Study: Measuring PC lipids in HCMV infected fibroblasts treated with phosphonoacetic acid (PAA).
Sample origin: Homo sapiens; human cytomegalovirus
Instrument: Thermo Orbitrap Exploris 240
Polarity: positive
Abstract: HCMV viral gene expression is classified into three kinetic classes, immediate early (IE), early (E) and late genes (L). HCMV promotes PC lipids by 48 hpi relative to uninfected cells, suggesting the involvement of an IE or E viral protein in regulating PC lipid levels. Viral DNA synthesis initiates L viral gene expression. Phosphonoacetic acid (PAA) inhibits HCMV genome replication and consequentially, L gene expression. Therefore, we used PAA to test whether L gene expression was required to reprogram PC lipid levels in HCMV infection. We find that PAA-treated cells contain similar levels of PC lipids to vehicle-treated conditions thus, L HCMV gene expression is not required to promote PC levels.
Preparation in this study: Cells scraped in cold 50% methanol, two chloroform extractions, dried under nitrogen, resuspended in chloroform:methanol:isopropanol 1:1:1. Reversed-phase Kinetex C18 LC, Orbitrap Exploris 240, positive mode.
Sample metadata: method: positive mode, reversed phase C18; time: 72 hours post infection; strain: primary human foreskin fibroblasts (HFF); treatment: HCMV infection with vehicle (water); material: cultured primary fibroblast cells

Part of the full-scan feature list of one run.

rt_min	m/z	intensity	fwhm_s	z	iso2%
22.75	471.796	1.2e5	4	-	-
22.75	481.889	1.1e5	5	1	-
22.75	485.811	9.9e4	5	1	-
22.75	453.858	6.8e4	4	-	-
22.92	379.014	1.3e5	12	1	-
22.92	470.812	1.2e5	4	-	-
22.92	393.066	7.6e4	12	-	-
22.96	760.585	1.3e5	4	-	-
22.96	732.554	6.7e4	4	-	-
22.96	786.601	6.2e4	10	1	-
23.06	481.817	2.0e5	4	1	24
23.06	471.796	2.0e5	4	1	-
23.06	453.785	1.8e5	5	-	-
23.06	467.801	1.5e5	4	-	-
23.06	509.848	1.4e5	4	-	-
23.06	495.796	1.1e5	4	-	-
23.06	439.806	9.3e4	11	-	-
23.06	527.859	8.7e4	5	-	-
23.06	531.853	8.6e4	5	-	-
23.06	453.858	8.2e4	12	-	-
23.06	408.787	7.6e4	15	-	-
23.06	570.713	6.9e4	4	-	-
23.08	350.982	1.2e5	20	-	-
23.14	513.842	8.4e5	4	1	4
23.14	485.811	3.0e5	4	1	-
23.14	481.817	2.4e5	4	1	-
23.14	467.837	1.8e5	12	-	-
23.14	509.848	1.7e5	4	-	-
23.14	495.796	1.6e5	5	-	-
23.14	470.812	1.6e5	4	1	-
23.14	467.801	1.6e5	4	-	-
23.14	511.847	1.6e5	4	1	-
23.14	517.778	8.2e4	4	-	-
23.14	507.793	7.9e4	4	-	-
23.14	573.900	7.8e4	4	-	-
23.14	449.790	7.8e4	5	-	-
23.14	570.712	7.6e4	5	-	-
23.14	521.772	7.1e4	9	-	-
23.14	527.858	7.0e4	5	-	-
23.14	503.822	6.2e4	4	-	-
23.29	760.585	1.8e5	6	1	-
23.29	786.601	8.7e4	7	1	-
23.29	732.554	7.0e4	8	-	-
23.75	760.585	1.4e5	4	1	-
23.75	786.601	7.1e4	5	-	-
23.75	381.298	6.7e4	6	-	-
23.83	513.843	1.4e5	4	-	-
23.83	379.014	8.0e4	4	-	-
23.83	485.811	7.7e4	5	-	-
23.83	471.796	6.3e4	3	-	-
23.97	350.982	7.8e4	6	-	-
24.00	513.842	1.1e5	4	-	-
24.10	485.811	7.5e4	5	-	-
24.13	513.843	1.1e5	5	-	-
24.36	350.982	5.4e5	4	-	-
24.36	379.014	3.3e5	4	-	-
24.36	322.951	2.1e5	6	-	-
24.36	365.034	1.2e5	7	-	-
24.36	220.039	7.5e4	5	-	-
24.80	288.922	8.4e4	130	-	-
24.85	513.842	6.4e4	10	-	-
25.14	379.014	6.6e4	13	-	-
25.21	513.842	4.0e5	5	-	-
25.21	485.811	1.5e5	5	-	-
25.21	350.982	9.4e4	13	-	-
25.21	453.785	8.5e4	4	-	-
25.21	471.796	6.1e4	7	-	-
25.47	371.101	2.2e5	207	-	-
25.56	513.842	8.9e4	5	-	-
25.60	379.014	6.6e4	6	-	-
26.00	513.842	2.5e5	5	-	-
26.10	350.983	6.7e4	6	-	-
26.15	372.101	6.2e4	73	-	-
26.21	355.070	1.6e5	230	-	-
26.49	274.274	1.3e5	17	1	-
26.49	276.196	6.4e4	19	-	-
26.54	631.393	8.1e4	3	-	-
26.55	295.190	9.7e4	15	-	-
26.55	587.366	8.7e4	8	2	-
26.55	565.353	8.2e4	10	2	-
26.55	290.269	7.5e4	18	-	-
26.55	291.195	7.3e4	19	-	-
26.57	499.314	1.0e5	8	2	-
26.57	805.493	8.7e4	16	-	-
26.57	296.222	7.4e4	19	-	-
26.58	936.568	1.3e5	11	-	-
26.58	835.239	8.4e4	133	-	-
26.58	430.888	8.1e4	13	-	-
26.58	849.519	7.0e4	9	-	-
26.60	277.180	2.2e5	23	1	-
26.60	521.327	1.3e5	8	-	-
26.60	221.117	1.3e5	24	-	-
26.60	327.078	1.0e5	13	-	-
26.60	980.595	9.8e4	10	1	-
26.60	687.201	8.3e4	32	-	-
26.60	1024.620	7.8e4	7	-	-
26.60	566.888	6.5e4	9	-	-
26.60	248.025	6.3e4	14	-	-
26.62	515.424	1.1e5	11	-	-
26.62	544.137	9.8e4	24	-	-
